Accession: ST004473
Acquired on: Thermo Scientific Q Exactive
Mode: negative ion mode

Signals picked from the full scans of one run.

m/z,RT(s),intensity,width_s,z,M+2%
310.935,1019,3.5e5,6,-,-
126.905,1019,1.6e6,10,-,-
116.973,1019,9.2e5,2,-,-
286.917,1019,2.7e5,7,-,-
82.003,1019,1.9e5,4,-,-
380.935,1019,5.1e5,18,-,-
73.029,1019,4.1e5,3,-,-
158.939,1019,3.1e5,2,-,-
200.955,1020,7.2e5,23,-,-
86.000,1020,5.2e5,4,-,-
302.948,1020,4.5e5,7,-,-
368.919,1020,2.9e5,5,-,-
262.955,1020,1.6e6,11,1,9
384.951,1020,4.3e5,9,-,-
232.979,1020,3.9e5,5,-,-
358.953,1020,2.7e5,6,-,-
299.006,1020,2.4e5,10,-,-
392.938,1020,2.2e5,6,-,-
101.981,1020,7.3e5,3,-,-
143.108,1020,3.5e5,35,-,-
216.060,1020,2.1e5,3,-,-
304.940,1021,4.3e5,10,-,-
154.947,1021,2.8e5,6,-,-
235.954,1021,2.0e5,4,-,-
352.946,1022,9.2e5,10,-,-
120.035,1022,5.3e5,8,-,-
141.966,1022,3.5e5,6,-,-
116.072,1022,1.4e6,4,-,-
344.958,1022,1.3e6,12,-,-
172.958,1022,1.2e6,6,-,-
258.987,1022,6.0e5,14,-,-
100.010,1022,5.0e5,25,-,-
140.888,1022,4.0e5,5,-,-
196.994,1022,3.9e5,8,-,-
466.954,1022,3.4e5,13,-,-
524.938,1022,2.6e5,4,-,-
556.945,1022,2.2e5,2,-,-
140.799,1022,2.1e5,3,-,-
592.946,1022,2.0e5,3,-,-
181.089,1022,2.8e5,4,-,-
450.922,1022,2.7e5,5,-,-
162.940,1022,2.3e5,3,-,-
116.973,1022,1.4e6,3,-,-
434.948,1022,7.4e5,12,1,-
462.938,1022,4.4e5,7,-,-
240.992,1022,3.2e5,9,-,-
614.929,1022,2.4e5,8,-,-
279.990,1022,2.0e5,10,-,-
156.927,1023,1.9e5,6,-,-
248.986,1023,2.3e5,11,-,-
157.006,1023,1.9e5,60,-,-
305.197,1023,4.3e5,4,-,-
222.891,1023,2.9e5,3,-,-
101.011,1023,2.1e5,2,-,-
516.951,1024,6.7e5,12,-,-
99.037,1024,3.4e5,5,-,-
157.087,1024,2.9e5,86,-,-
89.024,1024,1.4e6,37,-,-
75.009,1024,9.3e5,26,-,-
166.984,1024,7.1e5,9,-,-
283.961,1024,2.7e5,5,-,-
152.064,1024,2.0e5,67,-,-
116.973,1025,1.7e6,2,-,-
223.150,1025,3.1e5,1,-,-
179.976,1025,2.6e5,14,-,-
223.129,1025,1.0e6,4,-,-
386.943,1025,4.4e5,17,3,-
116.072,1025,1.4e6,17,-,-
156.998,1025,5.3e5,7,-,-
222.893,1025,4.3e5,6,-,-
412.967,1025,3.4e5,7,-,-
78.959,1026,1.7e6,2,-,-
386.780,1026,3.1e5,5,-,-
304.819,1026,2.4e5,4,-,-
201.020,1026,2.0e5,3,-,-
304.849,1026,7.2e5,4,-,-
142.074,1026,5.3e5,6,-,-
763.962,1026,2.0e5,1,-,-
305.194,1026,8.3e5,5,-,-
156.005,1026,2.8e5,8,-,-
138.988,1026,2.6e5,6,-,-
330.989,1026,2.5e5,7,-,-
263.148,1026,2.4e5,5,-,-
115.076,1026,4.5e5,13,-,-
227.005,1026,4.0e5,7,-,-
120.017,1026,3.8e5,6,-,-
548.957,1026,3.6e5,2,-,-
97.026,1026,2.1e5,1,-,-
638.947,1027,3.7e5,7,-,-
180.932,1027,3.2e5,8,-,-
755.975,1027,2.0e5,2,-,-
222.915,1027,1.5e6,1,-,-
82.003,1027,5.2e5,8,-,-
557.953,1027,2.8e5,2,-,-
213.086,1027,1.5e6,17,-,-
197.049,1027,7.1e5,10,-,-
180.038,1027,5.5e5,9,-,-
262.874,1027,2.6e5,4,-,-
97.027,1027,2.5e5,1,-,-
468.702,1027,2.0e5,4,-,-
73.029,1028,4.8e5,16,-,-
236.065,1028,4.5e5,6,-,-
505.472,1028,3.2e5,8,-,-
124.002,1028,2.6e5,2,-,-
137.028,1028,2.2e5,4,-,-
171.028,1028,2.0e5,8,-,-
344.807,1028,1.9e5,3,-,-
222.911,1028,1.4e6,2,-,-
98.974,1028,2.7e5,2,-,-
626.944,1028,2.0e5,8,-,-
156.006,1028,2.2e5,2,-,-
450.980,1029,1.7e6,20,-,-
78.959,1029,1.4e6,3,-,-
494.970,1029,5.0e5,10,-,-
544.941,1029,4.0e5,3,-,-
554.991,1029,3.3e5,4,-,-
696.933,1029,2.9e5,6,-,-
263.149,1029,2.8e5,4,-,-
904.984,1029,2.7e5,2,-,-
345.221,1029,2.2e5,4,-,-
157.054,1029,2.2e5,3,-,-
532.983,1029,1.6e6,26,-,-
305.195,1029,1.3e6,3,-,-
468.946,1029,6.0e5,18,-,-
550.949,1029,5.4e5,18,-,-
222.896,1029,4.5e5,6,-,-
390.001,1029,4.4e5,6,-,-
471.985,1029,4.2e5,2,-,-
304.824,1029,3.7e5,5,-,-
265.075,1029,3.6e5,9,-,-
802.953,1029,3.6e5,2,-,-
469.355,1029,2.7e5,4,-,-
624.975,1029,2.2e5,1,-,-
541.099,1029,2.1e5,4,-,-
475.950,1029,2.0e5,2,-,-
554.462,1029,2.0e5,2,-,-
542.968,1029,2.0e5,2,-,-
483.966,1029,3.4e5,5,-,-
677.465,1029,2.3e5,1,-,-
480.968,1029,2.3e5,2,-,-
106.041,1029,6.9e5,2,-,-
387.271,1029,6.4e5,3,-,-
83.025,1029,2.8e5,2,-,-
591.970,1029,2.3e5,2,1,-
628.973,1029,2.2e5,2,-,-
786.921,1029,2.0e5,8,-,-
673.974,1030,2.3e5,4,-,-
142.321,1030,2.3e5,3,-,-
225.994,1030,4.5e5,10,-,-
463.969,1030,4.4e5,8,-,-
99.038,1030,3.0e5,2,-,-
616.987,1030,2.8e5,3,-,-
504.971,1030,8.8e5,15,-,-
118.970,1030,7.4e5,13,-,-
524.968,1030,3.3e5,2,-,-
377.092,1030,3.2e5,8,-,-
512.958,1030,3.2e5,3,-,-
262.876,1030,2.9e5,9,-,-
128.005,1031,3.6e5,10,-,-
778.935,1031,3.2e5,5,-,-
710.975,1031,3.1e5,2,-,-
459.095,1031,2.9e5,3,-,-
344.811,1031,2.5e5,6,-,-
647.944,1031,2.0e5,7,-,-
639.956,1031,4.0e5,2,-,-
180.931,1031,3.1e5,6,-,-
98.975,1031,3.0e5,6,-,-
665.982,1031,2.1e5,4,-,-
759.468,1031,2.1e5,3,-,-
304.850,1031,1.7e6,19,-,-
295.089,1031,4.1e5,10,-,-
630.960,1031,3.8e5,4,-,-
307.998,1031,3.3e5,5,-,-
884.957,1031,2.8e5,5,-,-
534.982,1032,3.9e5,4,-,-
717.017,1032,3.0e5,5,-,-
424.982,1032,2.9e5,10,-,-
659.978,1032,2.9e5,5,-,-
576.973,1032,6.0e5,18,-,-
387.316,1032,2.9e5,4,-,-
78.959,1032,1.2e6,3,-,-
223.147,1032,6.7e5,8,-,-
82.003,1032,6.3e5,3,-,-
480.967,1032,2.9e5,3,-,-
122.022,1033,8.0e5,23,-,-
305.227,1033,5.6e5,7,-,-
546.474,1033,4.6e5,2,-,-
361.993,1033,4.2e5,3,-,-
430.984,1033,3.3e5,2,-,-
669.966,1033,2.7e5,3,-,-
142.327,1033,2.7e5,3,-,-
342.979,1033,1.4e6,58,-,-
632.952,1033,5.0e5,17,-,-
561.976,1033,4.8e5,3,-,-
602.977,1033,4.7e5,2,-,-
721.959,1033,4.3e5,6,-,-
845.964,1033,3.0e5,3,-,-
681.959,1033,2.9e5,5,-,-
614.986,1033,1.5e6,32,-,-
658.976,1033,1.1e6,26,-,-
553.989,1033,1.1e6,28,-,-
471.985,1033,4.2e5,2,-,-
674.949,1033,3.4e5,3,-,-
720.950,1033,2.8e5,3,-,-
586.974,1033,1.4e6,26,2,-
83.025,1033,8.1e5,3,-,-
862.506,1033,2.0e5,2,-,-
141.966,1034,5.9e5,10,-,-
524.967,1034,3.2e5,6,-,-
850.022,1034,2.9e5,2,-,-
674.976,1034,2.2e5,5,-,-
878.962,1034,2.2e5,5,-,-
304.822,1034,6.0e5,3,-,-
594.962,1034,5.2e5,4,-,-
554.014,1034,4.5e5,11,1,-
513.488,1034,3.9e5,3,-,-
386.737,1034,3.4e5,3,-,-
282.975,1034,2.5e5,13,-,-
550.612,1034,1.9e5,15,-,-
680.958,1034,1.5e6,27,-,-
106.041,1034,1.1e6,2,-,-
224.999,1034,1.0e6,34,-,-
222.893,1034,7.6e5,4,-,-
780.502,1034,5.5e5,2,2,-
606.971,1034,5.3e5,3,-,-
822.980,1034,5.1e5,8,-,-
198.976,1034,5.0e5,3,-,-
840.969,1034,4.3e5,2,-,-
880.047,1034,3.7e5,4,-,-
447.967,1034,3.3e5,5,-,-
99.038,1034,3.2e5,17,-,-
718.467,1034,3.1e5,4,-,-
210.000,1034,2.8e5,14,-,-
203.033,1034,2.8e5,2,-,-
729.946,1034,2.3e5,4,-,-
598.955,1035,9.8e5,16,-,-
740.978,1035,6.8e5,20,-,-
329.988,1035,6.3e5,16,-,-
389.006,1035,4.3e5,3,-,-
763.962,1035,4.0e5,2,-,-
884.955,1035,3.9e5,2,-,-
677.466,1035,3.5e5,2,-,-
636.994,1035,2.7e5,6,-,-
615.955,1035,2.3e5,6,-,-
512.986,1035,9.4e5,23,-,-
565.969,1035,4.1e5,2,-,-
511.026,1035,2.9e5,3,-,-
592.975,1035,2.8e5,2,-,-
626.945,1035,2.7e5,1,-,-
886.468,1035,2.6e5,3,-,-
633.980,1035,2.5e5,3,-,-
265.017,1035,6.9e5,15,-,-
305.229,1036,5.7e5,3,-,-
521.969,1036,4.3e5,7,-,-
103.040,1036,2.6e5,4,-,-
223.147,1036,7.5e5,5,-,-
387.317,1036,3.3e5,5,-,-
142.325,1036,2.4e5,1,-,-
171.139,1036,2.1e5,4,-,-
669.976,1036,3.1e5,3,-,-
140.839,1036,2.6e5,2,-,-
118.970,1036,7.9e5,15,-,-
587.964,1036,3.0e5,2,-,-
509.968,1036,2.5e5,3,-,-
655.959,1036,2.2e5,6,-,-
183.014,1037,4.2e5,6,-,-
647.972,1037,3.9e5,5,-,-
811.948,1037,2.8e5,3,-,-
915.488,1037,4.8e5,3,-,-
796.960,1037,4.2e5,2,-,-
627.976,1037,1.6e6,35,-,-
845.466,1037,3.3e5,3,-,-
97.027,1037,3.3e5,3,-,-
263.148,1037,3.0e5,14,-,-
967.967,1037,2.9e5,3,-,-
747.488,1038,4.7e5,2,-,-
718.467,1038,3.6e5,5,-,-
800.471,1038,3.4e5,6,-,-
553.961,1038,3.1e5,2,-,-
631.968,1038,3.0e5,4,-,-
331.000,1038,2.9e5,3,-,-
226.028,1038,2.6e5,3,-,-
78.959,1038,1.2e6,4,-,-
677.960,1038,2.2e5,2,-,-
140.009,1038,2.1e5,2,-,-
762.962,1038,1.3e6,43,-,-
222.893,1038,8.3e5,4,-,-
180.041,1038,4.6e5,3,-,-
717.017,1038,3.9e5,2,-,-
807.955,1038,3.9e5,2,-,-
650.987,1038,3.8e5,4,-,-
794.965,1038,3.8e5,2,-,-
494.995,1038,3.1e5,5,-,-
304.820,1039,7.4e5,3,-,-
280.979,1039,5.6e5,12,-,-
727.520,1039,5.0e5,5,-,-
386.736,1039,4.4e5,4,-,-
534.994,1039,3.4e5,2,-,-
636.494,1039,3.4e5,2,-,-
802.954,1039,3.0e5,2,-,-
142.320,1039,3.0e5,2,-,-
542.480,1039,2.9e5,4,-,-
291.008,1039,1.3e6,43,-,-
545.972,1039,1.1e6,24,-,-
669.478,1039,7.3e5,9,-,-
714.956,1039,6.1e5,6,-,-
554.015,1039,6.0e5,4,-,-
644.975,1039,5.3e5,2,-,-
885.966,1039,4.4e5,3,-,-
767.982,1039,2.7e5,4,-,-
283.961,1039,2.7e5,2,-,-
155.033,1039,2.6e5,2,-,-
106.041,1039,7.8e5,1,-,-
674.977,1039,3.2e5,3,-,-
223.148,1040,7.9e5,3,-,-
511.027,1040,3.7e5,2,-,-
646.017,1040,3.0e5,4,-,-
628.478,1040,6.6e5,2,-,-
881.972,1040,4.2e5,4,-,-
616.997,1040,4.0e5,3,-,-
845.965,1040,3.0e5,4,-,-
927.966,1040,2.6e5,3,-,-
751.978,1040,4.2e5,1,-,-
687.020,1040,4.1e5,2,-,-
493.492,1040,4.1e5,2,-,-
904.983,1040,3.5e5,7,-,-
696.933,1040,2.9e5,5,-,-
878.961,1040,2.5e5,5,-,-
594.990,1040,1.0e6,22,-,-
840.970,1040,5.5e5,4,-,-
644.974,1040,5.5e5,4,-,-
726.979,1040,3.3e5,3,-,-
706.987,1040,3.1e5,4,-,-
922.972,1040,2.7e5,3,-,-
157.053,1040,2.5e5,3,-,-
222.894,1041,8.1e5,2,-,-
688.974,1041,4.2e5,3,-,-
362.982,1041,4.0e5,2,-,-
563.515,1041,3.4e5,4,-,-
142.322,1041,3.2e5,2,-,-
82.003,1041,6.9e5,10,-,-
345.220,1041,2.7e5,18,-,-
180.930,1041,2.6e5,6,-,-
606.942,1042,4.0e5,4,-,-
715.541,1042,3.9e5,2,-,-
676.993,1042,3.6e5,4,-,-
792.982,1042,3.5e5,3,-,-
143.071,1042,1.9e5,3,-,-
803.963,1042,4.2e5,4,-,-
862.505,1042,4.1e5,2,-,-
651.011,1042,4.0e5,4,-,-
852.951,1042,3.9e5,2,-,-
565.969,1042,3.9e5,3,-,-
520.974,1042,2.6e5,5,-,-
668.977,1042,1.7e6,34,-,-
696.989,1042,1.4e6,41,-,-
223.148,1042,8.8e5,2,-,-
776.009,1042,6.0e5,2,-,-
684.952,1042,4.0e5,2,-,-
156.998,1042,4.0e5,3,-,-
934.954,1042,3.3e5,2,-,-
587.977,1042,3.1e5,4,-,-
783.995,1042,2.8e5,3,-,-
283.962,1042,2.7e5,3,-,-
305.228,1043,7.6e5,5,-,-
914.985,1043,5.4e5,4,-,-
606.971,1043,4.8e5,2,-,-
595.491,1043,4.5e5,2,-,-
903.507,1043,4.3e5,2,-,-
387.319,1043,4.2e5,2,-,-
712.963,1043,3.8e5,2,-,-
967.969,1043,3.5e5,2,-,-
718.965,1043,3.4e5,2,-,-
713.971,1043,3.0e5,2,-,-
115.076,1043,4.3e5,7,-,-
616.997,1043,4.1e5,4,-,-
710.481,1043,7.0e5,3,-,-
603.973,1043,5.2e5,5,-,-
829.490,1043,4.4e5,5,-,-
336.971,1043,4.2e5,5,-,-
763.463,1043,3.6e5,2,-,-
791.982,1043,1.1e6,30,-,-
222.893,1043,8.6e5,3,-,-
755.976,1043,5.6e5,5,-,-
389.291,1043,4.6e5,3,-,-
612.002,1043,3.9e5,2,-,-
636.465,1043,3.0e5,4,2,-
156.927,1043,2.1e5,4,-,-
386.739,1044,4.3e5,3,-,-
361.993,1044,3.6e5,3,-,-
781.004,1044,3.0e5,2,-,-
365.964,1044,3.0e5,2,-,-
424.983,1044,2.5e5,6,-,-
684.980,1044,2.4e5,2,-,-
944.008,1044,6.1e5,2,-,-
594.962,1044,5.9e5,9,-,-
583.482,1044,5.1e5,1,-,-
636.018,1044,4.6e5,3,-,-
927.965,1044,3.8e5,2,-,-
717.965,1044,9.4e5,5,-,-
